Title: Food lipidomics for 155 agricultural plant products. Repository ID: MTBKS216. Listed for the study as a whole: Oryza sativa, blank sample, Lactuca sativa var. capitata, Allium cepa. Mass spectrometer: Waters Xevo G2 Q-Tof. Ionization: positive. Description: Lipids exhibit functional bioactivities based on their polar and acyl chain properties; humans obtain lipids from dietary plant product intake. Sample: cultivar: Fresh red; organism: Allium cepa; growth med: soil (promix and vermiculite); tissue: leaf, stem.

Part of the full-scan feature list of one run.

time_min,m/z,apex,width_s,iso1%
2.93,149.022,6.3e2,5,-
2.93,229.180,5.2e2,3,-
2.93,816.553,3.9e2,8,-
2.93,856.550,3.6e2,5,-
2.95,379.273,5.3e2,6,-
2.95,593.465,4.2e2,3,-
2.96,613.475,1.0e3,3,-
2.96,755.502,9.8e2,4,-
2.96,813.551,9.1e2,5,-
2.96,791.548,7.6e2,6,-
2.96,791.502,5.7e2,7,-
2.96,664.460,4.2e2,6,-
2.96,866.588,2.8e2,7,-
2.97,610.443,1.2e3,4,-
2.97,628.456,1.2e3,5,39
2.97,847.564,9.8e2,3,60
2.97,795.526,8.8e2,10,-
2.97,798.534,5.8e2,5,-
2.98,756.509,7.9e2,7,-
3.00,757.524,3.8e2,10,-
3.00,241.204,3.2e2,9,-
3.00,177.056,2.5e2,5,-
3.01,794.539,1.1e3,6,-
3.01,828.535,6.1e2,7,-
3.01,690.498,5.8e2,6,-
3.01,840.544,5.1e2,7,-
3.02,149.938,4.4e2,5,-
3.02,566.376,4.2e2,10,-
3.02,190.964,2.8e2,6,-
3.03,788.530,8.1e2,4,-
3.03,730.469,6.5e2,4,-
3.03,491.351,4.8e2,7,-
3.03,946.592,3.3e2,8,-
3.03,129.103,3.0e2,19,-
3.05,617.419,7.5e2,8,-
3.05,569.435,2.8e2,12,-
3.05,207.158,2.7e2,13,-
3.07,175.150,2.8e2,12,-
3.09,261.151,1.1e3,8,-
3.09,449.331,9.7e2,6,-
3.09,814.561,9.4e2,11,52
3.09,450.356,4.7e2,10,-
3.09,854.573,3.0e2,10,-
3.09,118.091,2.7e2,14,-
3.12,150.024,1.1e3,8,-
3.12,150.034,8.5e2,6,-
3.12,822.556,7.8e2,10,-
3.12,414.276,5.4e2,11,-
3.12,803.533,4.1e2,9,-
3.12,824.559,3.9e2,8,-
3.12,825.550,2.6e2,12,-
3.14,791.524,1.4e3,9,-
3.14,613.476,8.4e2,10,-
3.14,814.504,8.1e2,6,-
3.14,191.069,4.7e2,10,-
3.14,171.153,3.9e2,11,-
3.14,780.510,3.7e2,10,-
3.17,409.368,1.2e3,4,-
3.17,816.541,9.6e2,9,-
3.17,613.486,8.9e2,10,-
3.17,800.540,6.7e2,5,-
3.17,595.462,5.5e2,7,-
3.17,955.591,3.4e2,11,-
3.17,774.520,3.2e2,9,-
3.20,792.539,8.0e2,11,-
3.20,849.585,7.9e2,6,-
3.20,754.511,7.7e2,11,-
3.20,805.531,7.2e2,6,-
3.20,817.525,3.0e2,8,-
3.20,877.455,3.0e2,5,-
3.20,952.592,2.7e2,7,-
3.21,190.961,7.7e2,14,-
3.21,782.552,6.7e2,14,-
3.21,830.560,5.3e2,7,-
3.21,780.532,5.1e2,5,-
3.21,841.525,3.5e2,6,-
3.21,927.077,3.4e2,10,-
3.21,819.550,2.7e2,6,-
3.22,804.539,1.1e3,4,-
3.22,770.534,8.5e2,6,61
3.22,149.934,7.5e2,12,-
3.22,422.811,3.8e2,6,-
3.22,394.778,3.7e2,3,-
3.22,399.789,3.6e2,6,-
3.22,837.548,2.9e2,4,-
3.22,756.567,2.6e2,9,-
3.24,568.418,7.5e2,5,-
3.24,566.394,5.0e2,5,-
3.24,318.300,4.9e2,10,-
3.24,806.496,3.4e2,8,-
3.25,384.368,1.2e3,5,-
3.25,756.522,1.2e3,5,-
3.25,826.601,9.2e2,5,-
3.25,409.781,7.6e2,5,-
3.25,429.373,6.9e2,4,-
3.25,612.455,3.2e2,6,-
3.25,343.303,2.9e2,3,-
3.27,756.492,1.2e3,3,-
3.27,780.512,7.3e2,3,-
3.27,873.568,2.7e2,5,-
